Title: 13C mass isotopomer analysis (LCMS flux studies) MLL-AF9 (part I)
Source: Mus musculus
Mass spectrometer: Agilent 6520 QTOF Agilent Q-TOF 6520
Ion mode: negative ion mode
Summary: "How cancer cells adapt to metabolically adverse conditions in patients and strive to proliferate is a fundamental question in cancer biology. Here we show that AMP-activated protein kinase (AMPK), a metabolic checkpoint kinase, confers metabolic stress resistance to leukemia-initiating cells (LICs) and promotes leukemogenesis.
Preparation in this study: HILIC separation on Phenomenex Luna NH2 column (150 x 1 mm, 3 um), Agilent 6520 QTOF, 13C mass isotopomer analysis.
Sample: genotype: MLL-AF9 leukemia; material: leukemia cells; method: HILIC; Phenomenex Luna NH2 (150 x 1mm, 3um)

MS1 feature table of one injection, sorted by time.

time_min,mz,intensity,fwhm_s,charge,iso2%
11.37,647.461,1.3e3,11,-,-
11.38,271.098,1.2e3,30,-,-
11.40,92.928,4.0e3,51,-,-
11.43,330.077,1.1e3,10,-,-
11.47,152.029,2.9e3,23,-,-
11.50,198.953,2.8e3,170,-,-
11.52,292.890,3.3e3,141,-,-
11.52,116.972,2.8e3,48,-,-
11.52,165.038,1.3e3,15,-,-
11.53,337.893,1.4e3,7,-,-
11.55,399.052,1.4e3,18,-,-
11.62,287.910,1.8e3,103,-,-
11.62,331.098,1.6e3,18,-,-
11.62,317.099,1.2e3,46,-,-
11.63,780.473,2.1e3,46,-,-
11.63,168.912,1.3e3,98,-,-
11.63,303.073,1.2e3,13,-,-
11.65,196.903,2.5e3,160,-,-
11.65,194.955,1.3e3,25,-,-
11.65,366.887,1.2e3,15,-,-
11.67,142.020,1.5e3,52,-,-
11.68,233.923,4.5e3,153,-,-
11.68,288.908,4.4e3,164,-,-
11.68,364.888,2.8e3,132,-,-
11.68,366.885,1.6e3,73,-,-
11.68,330.081,1.2e3,15,-,-
11.70,234.922,3.9e3,166,-,-
11.70,310.901,2.2e3,89,-,-
11.72,337.898,1.7e3,15,-,-
11.72,299.019,1.5e3,5,-,-
11.72,248.041,1.2e3,12,-,-
11.75,669.456,2.9e3,12,-,-
11.75,248.044,1.5e3,50,-,-
11.77,165.040,1.7e3,13,-,-
11.82,655.440,1.5e3,14,1,-
11.82,780.493,1.4e3,11,-,-
11.83,134.893,1.9e3,85,-,-
11.87,1066.321,1.4e3,14,1,51
11.88,162.838,1.5e3,132,-,-
11.88,285.100,1.2e3,8,-,-
11.92,641.425,1.5e3,11,1,-
11.93,674.197,1.2e3,81,-,-
11.93,274.879,1.2e3,31,-,-
11.95,465.156,1.8e3,14,-,-
11.95,330.079,1.2e3,18,-,-
11.97,327.032,2.0e3,62,-,-
11.98,326.055,2.1e3,5,-,-
12.02,399.051,1.5e3,19,-,-
12.03,356.992,1.4e3,34,1,-
12.07,819.593,1.4e3,174,-,-
12.08,275.934,1.2e3,73,-,-
12.10,195.039,1.4e3,6,-,-
12.10,627.410,1.2e3,12,-,-
12.12,507.203,1.2e3,9,-,-
12.13,174.990,1.2e3,26,-,-
12.15,613.394,1.4e3,14,1,-
12.17,780.469,1.2e3,28,-,-
12.18,636.226,2.3e3,50,-,-
12.22,197.806,1.3e3,87,-,-
12.25,324.089,1.8e3,10,-,-
12.27,174.986,1.2e3,33,-,-
12.27,599.374,1.1e3,14,-,-
12.30,287.052,3.2e3,8,-,-
12.30,283.067,1.9e3,8,-,-
12.30,111.019,1.6e3,8,-,-
12.30,195.036,1.4e3,7,-,-
12.32,137.034,1.9e3,8,-,-
12.32,288.062,1.1e3,12,-,-
12.35,329.921,2.5e3,163,-,-
12.35,844.500,1.4e3,13,-,-
12.37,267.071,3.7e3,9,1,-
12.37,465.147,1.7e3,13,-,-
12.38,248.043,1.6e3,45,-,-
12.38,396.863,1.5e3,70,-,-
12.40,195.034,1.5e3,16,-,-
12.42,585.362,1.9e3,15,1,-
12.42,797.550,1.3e3,90,-,-
12.42,306.075,1.2e3,23,-,-
12.42,472.248,1.2e3,10,-,-
12.43,194.954,1.4e3,77,-,-
12.43,445.129,1.2e3,27,-,-
12.43,347.088,1.2e3,34,-,-
12.45,331.918,3.0e3,162,-,-
12.47,364.890,1.7e3,11,-,-
12.47,444.237,1.2e3,32,-,-
12.50,218.003,1.3e3,26,-,-
12.50,515.279,1.2e3,36,-,-
12.53,326.032,1.3e3,16,-,-
12.53,248.045,1.2e3,13,-,-
12.55,571.344,1.5e3,18,-,-
12.57,389.123,1.2e3,14,-,-
12.60,796.547,2.6e3,226,-,-
12.60,174.955,1.6e3,110,-,-
12.60,171.137,1.3e3,80,-,-
12.62,209.079,1.6e3,34,-,-
12.63,465.149,1.9e3,11,-,-
12.63,380.904,1.6e3,67,1,-
12.65,218.007,1.5e3,15,-,-
12.65,579.076,1.4e3,95,-,-
12.65,440.871,1.4e3,58,-,-
12.67,311.909,2.7e3,179,-,-
12.67,372.133,1.3e3,48,-,-
12.67,486.245,1.2e3,18,-,-
12.68,209.077,1.8e3,45,-,-
12.70,260.918,4.3e3,147,-,-
12.70,557.329,1.9e3,13,-,-
12.72,148.862,2.8e3,97,-,-
12.72,173.956,1.8e3,65,-,-
12.72,356.993,1.7e3,44,-,-
12.73,192.957,3.8e3,214,-,-
12.73,333.061,2.7e3,8,-,-
12.73,331.102,2.1e3,61,-,-
12.75,209.933,1.8e3,58,-,-
12.77,337.897,2.5e3,51,-,-
12.77,640.278,1.5e3,119,-,-
12.77,513.292,1.2e3,57,-,-
12.77,211.075,1.2e3,31,-,-
12.77,318.889,1.2e3,31,-,-
12.78,159.844,3.1e3,44,-,-
12.78,330.081,1.5e3,69,-,-
12.78,275.934,1.4e3,27,-,-
12.80,335.901,2.4e3,50,-,-
12.80,130.889,1.4e3,29,-,-
12.80,956.975,1.3e3,30,-,-
12.80,472.248,1.2e3,20,-,-
12.82,131.081,4.1e3,42,-,-
12.82,161.841,3.1e3,58,-,-
12.82,338.896,1.6e3,55,-,-
12.83,136.935,2.9e3,93,-,-
12.83,501.261,1.4e3,33,-,-
12.83,128.895,1.4e3,55,-,-
12.87,261.055,1.7e3,94,-,-
12.87,515.274,1.2e3,12,-,-
12.88,270.937,1.1e3,35,-,-
12.90,331.101,1.9e3,12,-,-
12.90,465.150,1.8e3,12,-,-
12.90,304.065,1.6e3,19,-,-
12.90,174.988,1.5e3,30,-,-
12.92,274.051,2.6e3,59,-,-
12.92,388.130,1.8e3,70,-,-
12.92,347.089,1.6e3,16,1,-
12.92,197.806,1.4e3,39,-,-
12.92,174.952,1.1e3,8,-,-
12.93,345.088,3.5e3,49,-,-
12.93,160.841,2.1e3,227,-,-
12.93,326.034,1.5e3,61,-,-
12.93,445.134,1.2e3,19,-,-
12.95,114.019,4.3e3,9,-,-
12.95,71.013,2.2e3,10,-,-
12.97,191.987,2.5e3,12,-,-
12.97,207.952,2.2e3,9,-,-
12.97,399.054,1.6e3,15,-,-
12.98,88.040,3.9e3,9,-,-
12.98,191.985,2.9e3,9,-,-
12.98,211.969,2.1e3,8,-,-
12.98,288.061,1.8e3,7,-,-
12.98,154.011,1.4e3,9,-,-
13.00,271.156,1.6e3,54,-,-
13.05,339.022,1.2e3,7,-,-
13.07,173.008,1.3e3,10,-,-
13.12,353.027,4.1e3,11,-,-
13.12,221.968,3.4e3,12,-,-
13.12,337.061,3.2e3,8,-,-
13.12,150.056,1.7e3,12,-,-
13.12,359.041,1.3e3,9,-,-
13.12,188.001,1.2e3,10,-,-
13.13,102.056,4.2e3,12,1,-
13.13,227.985,2.1e3,11,-,-
13.13,150.059,1.8e3,7,-,-
13.20,277.927,1.5e3,15,-,-
13.22,283.263,2.2e3,109,-,-
13.22,347.088,1.6e3,8,-,-
13.22,472.241,1.5e3,9,-,-
13.22,444.236,1.2e3,25,-,-
13.23,327.031,2.7e3,51,-,-
13.23,522.111,1.6e3,82,-,-
13.23,390.127,1.6e3,14,-,-
13.23,389.117,1.5e3,7,-,-
13.23,445.129,1.3e3,13,-,-
13.25,465.142,1.8e3,11,-,-
13.25,288.066,1.5e3,13,-,-
13.27,388.132,2.2e3,16,-,-
13.27,326.035,1.6e3,14,-,-
13.30,337.894,2.1e3,7,-,-
13.32,423.094,1.2e3,32,-,-
13.33,440.870,1.5e3,7,1,-
13.35,311.910,2.9e3,65,-,-
13.35,209.934,1.8e3,21,-,-
13.35,445.137,1.2e3,20,-,-
13.35,517.266,1.1e3,30,-,-
13.37,513.290,1.2e3,15,-,-
13.40,465.148,2.0e3,21,-,-
13.42,720.061,1.7e3,10,1,43
13.42,372.134,1.3e3,30,-,-
13.42,276.049,1.1e3,40,-,-
13.43,541.054,3.7e3,7,1,-
13.43,662.101,1.8e3,9,1,-
13.43,471.255,1.2e3,62,-,-
13.45,576.031,2.4e3,8,1,44
13.45,209.932,1.8e3,32,-,-
13.45,698.078,1.3e3,7,1,59
13.45,502.256,1.1e3,29,-,-
13.47,473.083,2.6e3,9,-,-
13.47,347.093,1.6e3,11,-,-
13.48,545.063,1.3e3,7,-,-
13.50,579.074,1.3e3,45,-,-
13.50,209.076,1.2e3,19,-,-
13.52,174.988,2.1e3,85,-,-
13.53,445.130,1.2e3,38,-,-
13.57,174.954,2.5e3,26,-,-
13.57,271.099,1.3e3,28,-,-
13.57,356.996,1.2e3,17,-,-
13.58,260.919,4.0e3,56,-,-
13.60,458.219,1.3e3,69,1,-
13.60,444.236,1.1e3,8,-,-
13.62,148.864,2.3e3,11,-,-
13.62,329.092,2.0e3,59,-,-
13.62,194.953,1.3e3,55,-,-
13.62,513.295,1.3e3,19,-,-
13.63,275.934,1.2e3,11,-,-
13.65,326.032,1.1e3,17,-,-
13.67,156.944,1.3e3,40,-,-
13.70,175.041,3.9e3,44,-,-
13.70,292.890,2.4e3,62,-,-
13.70,119.035,1.9e3,23,-,-
13.70,274.880,1.2e3,54,-,-
13.72,255.230,2.8e3,17,-,-
13.73,249.029,3.9e3,5,-,-
13.73,274.049,2.0e3,5,1,-
13.73,396.864,1.3e3,33,-,-
13.75,619.236,1.2e3,24,-,-
13.77,233.923,4.1e3,46,-,-
13.77,198.953,2.3e3,59,-,-
13.77,271.097,1.2e3,31,-,-
13.77,288.066,1.2e3,18,-,-
13.78,287.911,1.5e3,45,-,-
13.80,529.287,1.5e3,47,-,-
13.80,671.230,1.1e3,80,-,-
13.82,364.888,1.5e3,58,-,-
13.82,580.257,1.4e3,103,-,-
13.83,337.897,2.6e3,61,-,-
13.83,513.290,1.6e3,15,-,-
13.85,196.902,2.0e3,66,-,-
13.85,119.033,1.9e3,20,-,-
13.87,209.934,2.1e3,47,-,-
13.87,274.049,2.0e3,8,-,-
13.87,515.279,1.7e3,62,-,-
13.87,378.132,1.6e3,8,-,-
13.87,472.246,1.6e3,43,-,-
13.87,465.159,1.6e3,7,-,-
13.87,396.860,1.2e3,6,-,-
13.87,132.884,1.1e3,22,-,-
13.90,207.069,1.7e3,64,-,-
13.92,338.896,2.1e3,61,-,-
13.92,347.092,1.3e3,22,-,-
13.93,173.957,2.4e3,61,-,-
13.93,310.901,1.9e3,50,-,-
13.95,288.908,4.1e3,67,-,-
13.95,287.910,1.7e3,28,-,-
13.97,318.888,1.3e3,24,-,-
13.97,271.153,1.2e3,12,-,-
13.98,796.547,1.3e3,42,-,-
13.98,440.871,1.3e3,49,-,-
14.00,635.231,3.3e3,77,-,-
14.00,331.097,2.1e3,8,-,-
14.00,444.232,1.2e3,48,-,-
14.02,214.913,3.1e3,65,-,-
14.02,270.938,2.3e3,67,-,-
14.02,130.889,2.1e3,33,-,-
14.03,249.031,3.9e3,7,-,-
14.03,155.945,1.3e3,41,-,-
14.05,128.895,2.5e3,37,-,-
14.05,356.993,1.5e3,77,-,-
14.07,335.901,2.7e3,65,-,-
14.07,672.220,2.3e3,164,1,-
14.07,174.991,1.8e3,12,-,-
14.07,317.097,1.3e3,29,-,-
14.08,136.935,3.6e3,70,-,-
14.08,396.864,1.6e3,19,-,-
14.08,372.131,1.4e3,10,-,-
14.10,636.237,3.6e3,173,-,-
14.10,161.841,3.4e3,60,-,-
14.10,313.907,3.1e3,63,-,-
14.10,148.862,2.7e3,90,-,-
14.13,331.918,2.6e3,68,-,-
14.13,529.287,1.5e3,15,-,-
14.15,617.238,3.0e3,147,-,-
14.15,329.922,2.3e3,83,-,-
14.15,163.837,1.2e3,56,-,-
14.17,159.844,3.2e3,63,-,-
14.17,380.904,1.7e3,72,-,-
14.17,207.066,1.6e3,10,-,-
14.17,275.932,1.2e3,14,-,-
14.17,434.890,1.2e3,11,-,-
14.18,329.089,1.6e3,7,-,-
14.18,372.135,1.3e3,32,-,-
14.18,271.099,1.3e3,13,-,-
14.20,445.223,1.4e3,22,-,-
14.20,652.211,1.3e3,54,1,-
14.20,488.277,1.2e3,8,-,-
14.22,670.222,3.1e3,130,-,-
14.22,177.024,1.3e3,16,-,-
14.23,618.233,4.1e3,144,-,-
14.23,134.895,2.2e3,19,-,-
14.23,347.093,1.4e3,9,-,-
14.23,635.348,1.3e3,46,-,-
14.25,195.032,2.5e3,40,-,-
14.25,515.279,2.1e3,29,-,-
14.25,502.257,1.2e3,44,-,-
14.27,327.031,2.5e3,87,-,-
14.27,274.052,2.5e3,43,-,-
14.27,503.271,1.9e3,69,-,-
14.27,486.248,1.5e3,85,-,-
14.27,389.122,1.2e3,40,-,-
14.28,233.922,2.8e3,13,-,-
14.28,472.248,1.7e3,33,-,-
14.28,326.033,1.4e3,38,-,-
14.30,271.155,1.9e3,27,-,-
14.30,347.089,1.9e3,24,1,-
14.30,126.904,1.6e3,23,-,-
14.32,330.081,1.9e3,18,-,-
14.32,513.291,1.7e3,43,-,-
14.32,431.175,1.4e3,16,1,48
14.32,460.225,1.2e3,19,-,-
14.32,122.983,1.1e3,14,-,-
14.33,388.130,2.7e3,39,-,-
14.33,501.264,2.0e3,41,-,-
14.33,248.042,1.3e3,17,-,-
14.35,517.268,1.8e3,26,-,-
14.35,198.952,1.2e3,8,-,-
14.37,78.959,1.8e3,14,-,-
14.37,444.232,1.6e3,21,-,-
14.37,367.243,1.5e3,17,-,-
14.37,531.282,1.3e3,29,-,-
14.37,326.036,1.1e3,6,-,-
14.38,503.266,2.0e3,30,-,-
14.38,162.838,1.9e3,194,-,-
14.40,371.243,3.8e3,7,-,-
14.40,220.031,3.5e3,16,-,-
14.40,389.119,1.5e3,11,-,-
14.40,415.176,1.4e3,74,-,-
14.40,372.134,1.4e3,24,-,-
14.42,630.297,2.1e3,8,2,-
14.42,489.274,2.0e3,64,-,-
14.42,488.269,1.3e3,15,-,-
14.42,637.232,1.2e3,14,-,-
14.43,314.907,2.5e3,14,-,-
14.43,239.015,2.2e3,6,-,-
14.43,261.055,1.7e3,17,-,-
14.43,173.957,1.5e3,12,-,-
14.43,317.098,1.5e3,14,-,-
14.43,276.048,1.4e3,36,-,-
14.43,374.142,1.3e3,27,-,-
14.43,347.094,1.3e3,9,-,-
14.43,473.256,1.1e3,6,-,-
14.45,357.225,2.3e3,7,-,-
14.45,469.286,2.0e3,9,-,-
14.45,489.268,1.9e3,16,-,-
14.45,288.908,1.9e3,5,-,-
14.45,465.152,1.8e3,47,-,-
14.45,471.266,1.4e3,6,-,-
14.47,467.278,1.8e3,12,-,-
14.47,727.278,1.8e3,5,-,-
14.47,471.259,1.6e3,10,-,-
14.47,330.077,1.5e3,14,-,-
14.47,619.236,1.4e3,28,-,-
14.47,390.130,1.3e3,31,-,-
14.47,519.263,1.2e3,14,-,-
14.47,445.128,1.2e3,10,-,-
14.48,276.929,2.8e3,12,-,-
14.48,411.239,2.3e3,9,-,-
14.48,621.286,1.6e3,9,-,-
14.48,545.277,1.3e3,24,-,-
14.48,459.239,1.2e3,9,-,-
14.48,640.283,1.2e3,16,-,-
14.48,147.011,1.2e3,54,-,-
14.48,461.251,1.1e3,14,-,-
14.50,423.096,1.3e3,8,-,-
14.50,776.379,1.3e3,7,1,-
14.50,689.327,1.3e3,5,-,-
14.50,415.184,1.2e3,5,-,-
14.50,439.270,1.2e3,9,-,-
14.52,329.195,3.5e3,6,-,-
14.52,437.265,3.5e3,11,1,-
14.52,859.369,2.1e3,6,1,-
14.52,505.264,1.7e3,13,-,-
14.52,919.415,1.6e3,7,1,-
14.53,403.196,2.3e3,10,-,-
14.53,921.454,1.5e3,8,1,-
14.55,242.080,2.4e3,11,-,-
14.55,311.094,2.0e3,19,-,-
14.55,155.081,1.9e3,14,-,-
14.55,338.972,1.7e3,5,-,-
14.55,330.072,1.7e3,13,-,-
14.55,473.242,1.1e3,10,-,-
14.57,254.077,4.4e3,16,-,-
14.57,288.066,4.3e3,19,-,-
14.57,260.088,3.1e3,14,-,-
14.57,344.030,2.4e3,13,-,-
14.57,913.391,1.5e3,5,-,-
